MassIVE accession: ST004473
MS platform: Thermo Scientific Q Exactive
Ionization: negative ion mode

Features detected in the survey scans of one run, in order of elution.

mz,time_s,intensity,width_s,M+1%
158.939,811,1.1e6,7,-
668.564,811,1.1e6,7,49
122.025,811,1.0e6,21,6
667.567,811,1.0e6,7,-
639.105,811,9.9e5,7,53
335.025,811,9.8e5,8,28
689.047,811,9.1e5,8,25
344.020,811,3.5e5,8,23
117.929,811,3.0e5,41,-
633.128,811,2.4e5,8,-
336.025,811,2.1e5,8,-
385.550,811,1.9e5,7,-
236.972,811,1.9e5,121,-
345.017,811,1.8e5,8,-
610.043,811,1.7e5,7,-
247.971,813,7.6e5,15,9
481.001,813,7.3e5,14,17
201.026,813,4.9e5,55,12
586.527,813,4.8e5,9,-
234.976,813,4.5e5,122,-
131.046,813,2.8e5,19,-
174.993,814,1.1e6,66,5
265.043,814,1.1e6,9,-
259.022,814,1.1e6,14,8
425.081,814,5.6e5,17,16
541.021,814,4.2e5,12,19
132.982,814,4.2e5,76,-
427.026,814,3.4e5,25,-
527.970,814,3.3e5,9,-
262.033,814,3.2e5,9,-
362.051,814,3.0e5,9,-
587.979,814,2.6e5,11,28
293.486,814,2.3e5,11,-
263.475,814,2.0e5,11,-
111.009,816,1.2e6,9,-
482.961,816,7.9e5,15,12
402.995,816,4.0e5,20,-
96.931,816,2.7e5,17,-
402.011,816,1.9e5,15,-
132.868,818,1.2e6,7,-
765.042,818,6.0e5,10,30
252.491,818,4.6e5,19,-
370.979,818,2.3e5,14,-
209.030,818,1.9e5,36,-
191.102,818,1.9e5,9,-
97.006,820,1.3e6,5,-
254.959,820,6.8e5,20,-
96.932,820,6.7e5,14,-
709.122,820,3.2e5,10,-
178.884,820,3.2e5,41,-
442.017,820,2.4e5,22,-
356.999,820,2.1e5,7,-
481.977,820,2.0e5,20,-
98.956,820,1.9e5,38,-
312.464,820,1.9e5,9,-
363.020,820,1.8e5,7,-
277.033,821,1.3e6,8,-
603.965,821,9.6e5,15,15
194.861,821,8.7e5,17,-
74.025,821,8.4e5,66,-
184.986,821,3.8e5,24,-
523.999,821,3.4e5,14,-
701.943,821,3.2e5,12,-
78.986,821,2.9e5,9,-
88.988,821,2.8e5,52,-
330.870,821,1.9e5,13,-
216.028,821,1.8e5,17,-
97.043,823,3.4e5,18,-
202.012,823,2.8e5,17,-
236.903,823,2.3e5,12,-
398.886,823,2.2e5,17,-
78.936,824,8.8e5,13,-
586.854,824,8.5e5,15,-
334.880,824,7.2e5,17,-
414.846,824,6.9e5,15,-
197.895,824,6.5e5,41,-
126.905,824,5.7e5,15,-
610.800,824,4.1e5,20,-
278.950,824,3.6e5,13,-
404.054,824,3.2e5,17,-
78.932,824,3.0e5,17,-
175.947,824,2.6e5,46,-
140.977,824,2.6e5,24,-
294.872,824,2.0e5,24,-
198.918,826,9.1e5,22,-
510.859,826,7.4e5,19,-
198.983,826,4.7e5,40,-
194.843,826,3.5e5,15,-
96.896,826,3.5e5,26,-
392.905,826,2.3e5,13,-
293.080,826,2.1e5,13,-
198.893,826,2.0e5,36,-
215.838,826,1.8e5,26,-
706.814,826,1.7e5,19,-
159.965,828,8.2e5,91,-
97.974,828,5.0e5,22,-
549.103,828,2.8e5,12,-
78.986,828,2.8e5,15,-
293.087,828,2.1e5,10,-
684.831,828,2.0e5,17,-
451.126,830,8.5e5,13,-
512.823,830,8.3e5,19,9
413.171,830,6.3e5,13,-
353.149,830,5.0e5,13,-
608.837,830,3.6e5,20,-
194.901,830,3.2e5,41,-
97.044,830,2.7e5,14,-
115.040,831,9.6e5,217,-
521.983,831,2.9e5,20,-
244.113,831,2.2e5,169,-
78.981,833,6.5e5,17,-
239.017,833,3.9e5,36,-
296.983,833,2.0e5,23,-
75.009,835,1.1e6,321,-
211.001,840,2.6e5,18,-
140.012,842,3.9e5,16,-
423.030,842,3.7e5,18,16
147.030,844,5.4e5,128,-
76.970,844,2.2e5,9,-
97.001,847,1.6e6,11,-
106.041,847,3.7e5,9,-
96.933,849,5.9e5,26,-
352.891,852,1.8e5,29,-
76.970,857,2.8e5,23,-
78.937,857,2.4e5,14,-
140.964,857,1.8e5,22,-
378.013,864,7.4e5,32,5
475.990,864,2.7e5,32,-
362.039,866,2.5e5,29,-
122.985,868,3.1e5,39,-
425.147,868,2.3e5,25,14
242.202,868,2.2e5,19,-
244.059,869,6.1e5,43,8
218.036,869,2.6e5,37,-
324.083,869,2.2e5,36,-
96.933,871,3.6e5,17,-
182.059,871,3.5e5,34,-
169.047,874,3.2e5,39,20
337.001,876,6.3e5,17,-
338.997,876,2.6e5,18,-
97.001,879,8.9e5,25,-
106.041,879,4.8e5,12,-
95.980,879,3.2e5,53,-
96.939,881,1.1e6,18,-
96.939,886,6.9e5,13,-
136.892,886,5.6e5,7,-
98.967,886,3.4e5,10,-
132.868,886,1.7e5,7,-
135.895,886,1.7e5,7,-
97.007,889,2.8e5,22,-
96.933,891,2.9e5,12,-
97.000,896,8.0e5,11,-
96.940,896,7.4e5,8,-
114.936,900,1.1e6,6,-
96.933,900,2.7e5,9,-
112.986,902,7.2e5,158,-
114.936,902,1.1e6,2,-
96.932,902,2.6e5,5,-
97.000,902,7.6e5,2,-
96.939,903,7.8e5,4,-
96.939,904,7.2e5,2,-
114.936,904,1.1e6,3,-
76.970,904,3.1e5,97,-
97.000,905,7.4e5,2,-
96.938,905,2.7e5,3,-
96.933,905,2.5e5,4,-
119.017,906,1.5e6,150,-
97.000,906,7.4e5,1,-
74.025,906,3.9e5,14,-
115.077,906,3.3e5,82,9
97.007,907,2.3e5,3,-
97.001,908,7.1e5,3,-
114.936,909,1.0e6,6,3
97.000,910,7.1e5,3,-
74.025,910,3.9e5,3,-
96.938,910,2.7e5,2,-
96.940,911,6.4e5,1,-
96.939,912,7.0e5,6,-
97.000,913,6.9e5,3,-
74.025,914,3.5e5,2,-
96.933,916,2.4e5,1,-
97.000,916,6.9e5,2,-
74.025,916,3.5e5,3,-
96.934,917,2.0e5,2,-
96.939,918,5.6e5,6,-
97.000,919,6.8e5,2,-
96.933,919,2.2e5,2,-
96.938,920,1.7e5,1,-
97.000,922,6.6e5,3,-
96.933,924,2.2e5,2,-
97.000,924,6.5e5,3,-
96.940,925,5.2e5,6,-
132.868,925,3.3e5,18,-
74.025,926,3.5e5,4,-
97.006,926,2.2e5,6,-
96.999,927,2.4e5,2,-
74.025,927,3.3e5,2,-
97.000,928,4.6e5,4,-
140.964,928,1.7e5,7,-
96.939,928,6.7e5,3,-
96.933,928,2.3e5,3,-
134.865,928,2.0e5,12,-
114.936,928,1.1e6,18,-
74.025,929,3.3e5,4,-
96.934,930,1.8e5,2,-
194.906,930,9.6e5,65,-
97.007,930,2.2e5,2,-
96.999,930,1.9e5,2,-
96.939,930,6.7e5,3,-
97.006,931,2.1e5,1,-
114.936,931,1.1e6,3,-
96.933,932,2.0e5,1,-
97.006,933,1.8e5,2,-
96.933,933,2.4e5,2,-
97.000,934,7.0e5,6,-
97.006,935,2.5e5,6,-
96.933,938,2.6e5,2,-
74.025,938,3.3e5,7,-
134.895,939,5.6e5,87,-
106.041,939,2.6e5,1,-
114.936,940,1.1e6,4,-
96.933,940,3.0e5,5,-
97.006,940,2.9e5,5,-
97.001,941,7.5e5,3,-
96.940,941,7.4e5,1,-
97.000,942,1.1e6,17,-
74.025,943,3.2e5,3,-
114.936,944,1.0e6,3,-
96.941,944,1.9e5,3,-
197.895,944,3.7e5,58,-
96.933,945,3.3e5,6,-
114.936,945,1.0e6,6,-
97.001,947,9.2e5,3,-
97.006,948,3.4e5,7,-
74.025,948,3.3e5,4,-
96.939,948,9.8e5,3,-
101.024,948,5.2e5,48,6
96.933,949,3.5e5,4,-
105.038,949,6.5e5,7,-
96.961,949,1.5e6,64,-
97.006,951,3.5e5,3,-
114.936,951,9.9e5,2,-
97.001,951,9.2e5,2,-
120.038,953,6.2e5,353,-
97.007,954,3.4e5,3,-
122.033,954,1.7e5,4,-
114.936,955,9.2e5,4,-
96.933,955,3.6e5,3,-
97.006,956,3.1e5,2,-
96.940,957,9.7e5,3,-
97.001,957,8.6e5,2,-
105.038,957,6.0e5,5,-
96.933,957,3.7e5,6,-
74.025,957,3.3e5,5,-
390.901,957,2.1e5,38,-
122.033,957,2.0e5,6,-
292.924,957,1.4e6,45,-
97.000,958,1.0e6,2,-
97.006,958,3.6e5,2,-
114.936,958,8.1e5,36,-
96.940,959,9.7e5,2,-
97.001,959,7.5e5,2,-
97.001,960,5.5e5,2,-
97.006,961,3.6e5,5,-
352.891,961,1.8e5,63,-
96.939,962,1.1e6,5,-
96.932,962,2.5e5,1,-
122.033,962,2.0e5,4,-
105.038,963,6.6e5,64,-
74.025,963,3.3e5,4,-
98.972,964,4.0e5,30,-
96.940,964,9.3e5,2,-
97.000,965,1.0e6,5,-
74.025,965,3.1e5,5,-
122.033,968,2.3e5,6,-
74.025,969,3.0e5,2,-
97.006,969,3.3e5,3,-
96.932,969,2.7e5,3,-
96.939,969,9.9e5,2,-
334.880,970,3.3e5,61,-
97.000,971,9.9e5,11,-
97.001,972,7.8e5,3,-
74.025,972,3.1e5,5,-
97.006,972,3.2e5,4,-
76.970,972,2.4e5,7,-
96.999,972,1.7e5,2,-
147.030,974,3.2e5,38,6
96.939,975,8.9e5,4,-
222.135,975,2.5e5,25,11
96.939,976,8.7e5,1,-
76.970,976,2.3e5,6,-
96.933,976,3.4e5,10,-
96.940,977,7.3e5,2,-
96.939,978,8.8e5,3,-
97.006,978,2.9e5,6,-
74.025,978,2.8e5,4,-
119.017,979,1.2e6,1,-
97.000,979,8.5e5,3,-
96.941,979,2.4e5,1,-
96.939,980,8.2e5,3,-
96.933,981,2.9e5,3,-
97.000,983,8.2e5,4,-
74.025,983,3.1e5,5,7
106.041,983,3.6e5,2,-
125.900,984,1.9e5,6,-
122.034,984,1.8e5,1,-
99.009,985,1.9e5,170,-
101.024,986,5.6e5,72,-
74.025,987,2.9e5,6,-
96.933,987,2.6e5,6,-
97.000,988,7.1e5,3,-
97.006,990,2.6e5,6,-
96.939,990,7.3e5,4,-
254.914,991,1.0e6,159,-
96.939,991,6.6e5,2,-
314.881,991,3.3e5,34,-
97.000,992,7.0e5,3,-
96.933,992,2.2e5,3,-
96.933,994,2.4e5,3,-
96.939,994,6.9e5,3,-
96.999,994,4.3e5,2,-
97.000,995,6.7e5,5,-
97.006,995,2.4e5,3,-
74.025,995,2.7e5,7,-
96.939,998,6.7e5,3,-
76.970,998,3.0e5,20,-
96.933,999,2.2e5,2,-
156.001,1000,6.9e5,195,-
96.940,1000,6.4e5,2,-
97.001,1000,5.6e5,1,-
96.933,1000,2.1e5,1,-
274.873,1000,4.0e5,36,-
252.924,1000,2.7e5,26,-
96.939,1001,5.8e5,3,-
195.906,1001,2.4e5,17,-
97.007,1003,1.8e5,3,-
97.001,1003,4.6e5,2,-
83.025,1003,2.8e5,35,-
74.025,1003,2.7e5,7,-
96.933,1003,2.2e5,7,-
194.906,1003,1.5e6,23,-
156.998,1003,4.7e5,176,-
95.980,1003,3.7e5,126,-
272.884,1003,2.6e5,18,-
76.970,1005,3.1e5,4,-
97.006,1005,2.0e5,3,-
156.005,1006,3.2e5,189,-
140.965,1006,2.2e5,2,-
235.954,1006,2.8e5,4,-
76.970,1007,2.7e5,1,-
119.017,1007,1.5e6,31,-
100.986,1007,3.5e5,2,-
141.070,1007,8.2e5,2,-
143.071,1007,2.4e5,43,-
141.072,1008,9.5e5,1,-
141.081,1008,3.8e5,1,-
122.033,1008,2.3e5,19,17
134.895,1008,1.9e5,3,-
157.006,1009,2.1e5,186,-
74.025,1009,3.1e5,10,-
76.970,1009,3.0e5,3,-
114.980,1010,1.8e5,9,-
95.980,1010,3.7e5,7,-
134.973,1010,2.4e5,6,-
158.970,1010,2.0e5,8,-
100.986,1010,7.7e5,4,-
99.037,1010,2.2e5,1,-
119.017,1011,1.3e6,3,-
144.975,1011,5.4e5,12,-
276.950,1011,3.6e5,9,-
118.952,1011,1.7e5,7,-
141.082,1011,1.2e6,2,-
96.940,1011,3.7e5,6,-
220.945,1012,3.9e5,8,-
298.932,1012,7.5e5,10,-
188.939,1012,3.3e5,7,-
116.973,1012,8.6e5,4,-
162.960,1012,7.1e5,6,-
106.041,1012,5.6e5,2,-
97.000,1012,3.8e5,2,-
228.932,1012,3.1e5,5,-
286.917,1012,1.8e5,4,-
196.983,1012,4.6e5,11,-
240.947,1012,3.9e5,9,-
200.955,1013,9.0e5,21,-
258.987,1013,6.1e5,11,-
320.914,1013,1.8e5,8,-
180.977,1013,1.7e5,12,-
116.072,1013,1.0e6,19,-
100.986,1013,7.3e5,7,-
158.939,1013,3.1e5,3,-
97.001,1013,2.9e5,2,-
302.948,1013,2.9e5,8,-
103.040,1013,2.6e5,11,-
306.919,1013,2.3e5,6,-
116.929,1013,1.6e6,5,-
129.056,1013,5.3e5,16,-
120.035,1013,4.9e5,189,-
310.935,1013,3.0e5,7,-
117.929,1013,2.1e5,3,-
